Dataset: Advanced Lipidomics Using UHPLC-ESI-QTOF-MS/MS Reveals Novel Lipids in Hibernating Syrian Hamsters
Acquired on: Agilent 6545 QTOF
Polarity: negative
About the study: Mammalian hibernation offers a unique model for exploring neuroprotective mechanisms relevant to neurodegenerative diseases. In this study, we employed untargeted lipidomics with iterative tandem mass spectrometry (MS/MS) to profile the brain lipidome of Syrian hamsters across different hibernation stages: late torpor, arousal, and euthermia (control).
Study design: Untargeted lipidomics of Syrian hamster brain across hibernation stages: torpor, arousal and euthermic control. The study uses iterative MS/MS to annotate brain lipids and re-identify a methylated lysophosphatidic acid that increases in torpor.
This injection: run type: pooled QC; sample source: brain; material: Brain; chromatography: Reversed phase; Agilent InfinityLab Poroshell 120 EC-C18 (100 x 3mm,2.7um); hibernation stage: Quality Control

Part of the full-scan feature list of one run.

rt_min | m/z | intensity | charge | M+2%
7.68 | 810.585 | 2.1e3 | 1 | -
7.68 | 627.538 | 8.2e2 | - | -
7.69 | 932.574 | 1.4e3 | 1 | 29
7.69 | 914.512 | 1.4e3 | - | -
7.70 | 784.593 | 3.9e3 | 1 | 18
7.70 | 770.505 | 1.1e3 | - | -
7.71 | 626.535 | 1.9e3 | - | -
7.71 | 867.576 | 1.1e3 | 1 | -
7.72 | 832.509 | 3.0e3 | - | -
7.72 | 1086.583 | 2.9e3 | 1 | 29
7.72 | 689.495 | 2.1e3 | 1 | -
7.72 | 881.453 | 1.5e3 | 1 | -
7.72 | 944.559 | 1.3e3 | 1 | -
7.72 | 915.515 | 8.3e2 | - | -
7.73 | 777.467 | 1.2e3 | 1 | -
7.73 | 724.571 | 1.1e3 | 1 | -
7.74 | 661.480 | 4.1e3 | 1 | 12
7.74 | 879.592 | 1.1e3 | - | -
7.74 | 925.580 | 9.2e2 | - | -
7.75 | 737.512 | 1.7e3 | - | -
7.75 | 958.589 | 1.4e3 | 1 | 27
7.75 | 1168.586 | 1.2e3 | - | -
7.75 | 411.276 | 9.4e2 | - | -
7.76 | 620.524 | 4.8e3 | 1 | 12
7.76 | 746.512 | 3.1e3 | 1 | 21
7.77 | 623.499 | 8.3e2 | - | -
7.77 | 898.531 | 9.0e2 | - | -
7.80 | 396.315 | 9.5e2 | - | -
7.81 | 614.535 | 1.6e3 | 1 | -
7.81 | 763.595 | 1.4e3 | - | -
7.81 | 873.506 | 1.0e3 | 1 | -
7.81 | 892.508 | 8.0e2 | 1 | -
7.82 | 952.528 | 4.6e3 | 1 | -
7.82 | 1116.533 | 1.1e3 | - | -
7.82 | 1034.531 | 1.9e3 | 1 | -
7.82 | 887.563 | 1.8e3 | 1 | 26
7.82 | 934.485 | 8.1e2 | 1 | -
7.82 | 846.485 | 7.9e2 | - | -
7.83 | 896.519 | 1.5e3 | 1 | -
7.83 | 325.310 | 9.1e2 | - | -
7.85 | 149.978 | 1.7e3 | - | -
7.87 | 911.567 | 7.8e2 | 1 | -
7.90 | 582.509 | 2.9e3 | 1 | -
7.91 | 1030.595 | 1.9e3 | 1 | 26
7.91 | 171.138 | 1.1e3 | - | -
7.92 | 868.596 | 2.8e3 | - | -
7.92 | 733.517 | 1.1e3 | 1 | -
7.92 | 948.593 | 4.3e3 | 1 | 21
7.92 | 814.539 | 1.9e3 | - | -
7.93 | 802.539 | 1.1e3 | 1 | -
7.93 | 796.467 | 9.2e2 | - | -
7.94 | 715.510 | 3.8e3 | 1 | -
7.94 | 1062.583 | 1.6e3 | - | -
7.94 | 769.499 | 1.2e3 | - | -
7.94 | 836.484 | 1.2e3 | 1 | -
7.94 | 638.265 | 1.1e3 | 1 | -
7.94 | 556.262 | 9.8e2 | - | -
7.95 | 846.505 | 2.2e3 | 1 | -
7.95 | 823.494 | 1.3e3 | 1 | -
7.95 | 878.513 | 9.4e2 | 1 | -
7.95 | 928.508 | 9.3e2 | - | -
7.95 | 920.559 | 8.1e2 | 1 | -
7.96 | 1148.520 | 8.4e2 | 1 | -
7.97 | 984.516 | 2.6e3 | 1 | 28
7.97 | 981.583 | 2.0e3 | - | -
7.97 | 1066.519 | 1.7e3 | 1 | -
7.97 | 815.543 | 9.6e2 | - | -
7.97 | 842.492 | 8.9e2 | 1 | -
7.97 | 382.376 | 2.9e3 | - | -
7.98 | 1063.585 | 1.0e3 | - | -
7.98 | 719.545 | 1.0e3 | 1 | -
7.99 | 807.554 | 1.4e3 | 1 | -
7.99 | 870.600 | 8.0e2 | - | -
8.00 | 399.269 | 2.4e3 | - | -
8.00 | 804.553 | 1.7e3 | 1 | -
8.01 | 102.974 | 9.7e2 | - | -
8.02 | 878.591 | 1.9e3 | - | -
8.02 | 760.593 | 9.8e2 | 1 | -
8.02 | 775.598 | 1.9e3 | 1 | -
8.02 | 958.589 | 8.1e2 | 1 | -
8.03 | 916.579 | 1.5e3 | 1 | -
8.05 | 942.005 | 9.0e2 | - | -
8.05 | 879.592 | 7.8e2 | - | -
8.07 | 702.542 | 1.2e3 | - | -
8.07 | 667.514 | 1.5e3 | - | -
8.07 | 139.022 | 8.2e2 | - | -
8.09 | 225.160 | 3.8e3 | - | -
8.09 | 984.605 | 9.4e2 | 1 | -
8.10 | 942.587 | 1.1e3 | - | -
8.11 | 778.559 | 4.1e3 | 1 | -
8.13 | 819.573 | 1.8e3 | - | -
8.15 | 872.521 | 2.1e3 | - | -
8.15 | 849.507 | 1.3e3 | - | -
8.15 | 160.934 | 8.5e2 | - | -
8.16 | 822.490 | 1.1e3 | - | -
8.16 | 886.518 | 8.8e2 | - | -
8.16 | 742.537 | 8.4e2 | - | -
8.16 | 910.481 | 8.2e2 | - | -
8.17 | 167.975 | 1.3e3 | - | -
8.17 | 746.285 | 9.9e2 | - | -
